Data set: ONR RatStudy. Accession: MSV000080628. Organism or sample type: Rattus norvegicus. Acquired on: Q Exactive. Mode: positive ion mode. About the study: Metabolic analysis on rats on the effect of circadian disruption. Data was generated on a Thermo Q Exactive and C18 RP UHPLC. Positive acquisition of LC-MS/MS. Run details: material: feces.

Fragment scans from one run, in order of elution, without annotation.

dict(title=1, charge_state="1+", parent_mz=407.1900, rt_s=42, msms=[(407.191, 999), (86.097, 116), (72.081, 99), (138.055, 95), (84.081, 94), (70.065, 88), (129.103, 87), (99.044, 75), (111.044, 69), (346.691, 61)])

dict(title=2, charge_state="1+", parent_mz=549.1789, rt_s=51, msms=[(549.179, 999), (94.067, 13), (277.088, 13), (382.784, 12), (63.073, 10)])

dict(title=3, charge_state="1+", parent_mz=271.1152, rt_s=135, msms=[(271.116, 999), (231.054, 143), (247.026, 128), (235.132, 124), (217.122, 119), (95.086, 105), (56.965, 94), (81.070, 89), (84.081, 88), (86.097, 81)])

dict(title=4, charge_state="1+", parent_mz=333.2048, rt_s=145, msms=[(269.190, 999), (316.191, 810), (107.086, 808), (81.070, 770), (315.195, 763), (145.101, 759), (333.206, 738), (95.086, 713), (297.221, 637), (316.284, 630)])

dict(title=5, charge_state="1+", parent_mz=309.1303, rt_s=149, msms=[(309.131, 999), (245.154, 91), (291.121, 87), (95.085, 70), (81.070, 69), (86.097, 59), (247.131, 56), (179.070, 55), (126.091, 54), (227.144, 53)])

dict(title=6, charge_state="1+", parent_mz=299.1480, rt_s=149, msms=[(299.145, 999), (245.154, 151), (263.164, 131), (107.086, 125), (95.086, 111), (253.195, 105), (81.070, 95), (84.081, 89), (157.101, 82), (93.070, 72)])

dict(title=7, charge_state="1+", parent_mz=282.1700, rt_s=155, msms=[(282.167, 999), (81.070, 161), (265.178, 137), (93.070, 121), (107.086, 115), (247.170, 111), (95.085, 103), (180.102, 98), (84.081, 96), (69.070, 89)])

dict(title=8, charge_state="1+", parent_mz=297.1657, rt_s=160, msms=[(297.166, 999), (251.181, 104), (261.148, 93), (243.138, 83), (279.158, 77), (107.086, 71), (95.086, 68), (131.085, 67), (81.070, 67), (215.143, 64)])

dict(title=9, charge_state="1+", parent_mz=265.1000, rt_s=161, msms=[(265.104, 999), (166.123, 223), (81.070, 192), (56.965, 187), (203.082, 149), (181.086, 147), (55.055, 130), (109.101, 129), (247.169, 126), (107.049, 118)])

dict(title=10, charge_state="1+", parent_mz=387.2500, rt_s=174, msms=[(369.243, 999), (315.195, 950), (180.102, 883), (287.200, 824), (251.180, 775), (269.189, 743), (333.204, 738), (297.185, 730), (107.086, 718), (95.086, 709)])

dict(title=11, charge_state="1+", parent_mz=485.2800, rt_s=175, msms=[(110.071, 999), (395.296, 811), (156.077, 799), (413.307, 788), (95.085, 788), (251.179, 768), (107.086, 721), (86.097, 718), (81.070, 644), (377.283, 636)])

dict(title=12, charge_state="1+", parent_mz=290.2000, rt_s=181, msms=[(227.143, 999), (237.148, 926), (81.070, 865), (95.086, 771), (93.070, 703), (177.128, 647), (109.101, 595), (107.086, 579), (69.070, 564), (113.023, 496)])

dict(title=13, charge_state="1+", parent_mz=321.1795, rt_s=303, msms=[(173.132, 999), (261.185, 994), (95.086, 983), (81.070, 796), (109.101, 748), (303.231, 683), (133.101, 677), (107.086, 662), (69.070, 630), (93.070, 579)])

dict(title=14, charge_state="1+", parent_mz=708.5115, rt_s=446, msms=[(495.266, 999), (439.203, 642), (551.329, 386), (607.390, 349), (496.269, 286), (663.461, 261), (383.141, 229), (57.070, 222), (552.333, 188), (90.977, 109)])

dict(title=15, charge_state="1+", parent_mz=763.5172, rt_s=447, msms=[(101.071, 999), (59.061, 393), (60.045, 107)])

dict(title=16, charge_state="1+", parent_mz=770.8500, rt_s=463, msms=[(226.952, 999), (158.964, 518), (90.977, 442), (362.927, 175), (430.915, 64)])

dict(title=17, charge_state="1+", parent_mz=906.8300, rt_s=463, msms=[(226.952, 999), (158.964, 367), (90.977, 340), (362.926, 176), (430.912, 93), (294.938, 42)])

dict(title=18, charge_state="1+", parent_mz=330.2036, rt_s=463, msms=[(207.124, 999), (124.087, 821), (165.114, 698), (166.098, 209), (266.873, 168), (148.087, 140), (284.884, 123), (208.127, 123), (226.878, 101), (83.061, 87)])

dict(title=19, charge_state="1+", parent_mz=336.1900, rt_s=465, msms=[(336.193, 999), (270.868, 511), (288.879, 340), (230.874, 318), (272.866, 308), (149.071, 279), (213.114, 197), (290.876, 189), (232.871, 167), (271.871, 110)])
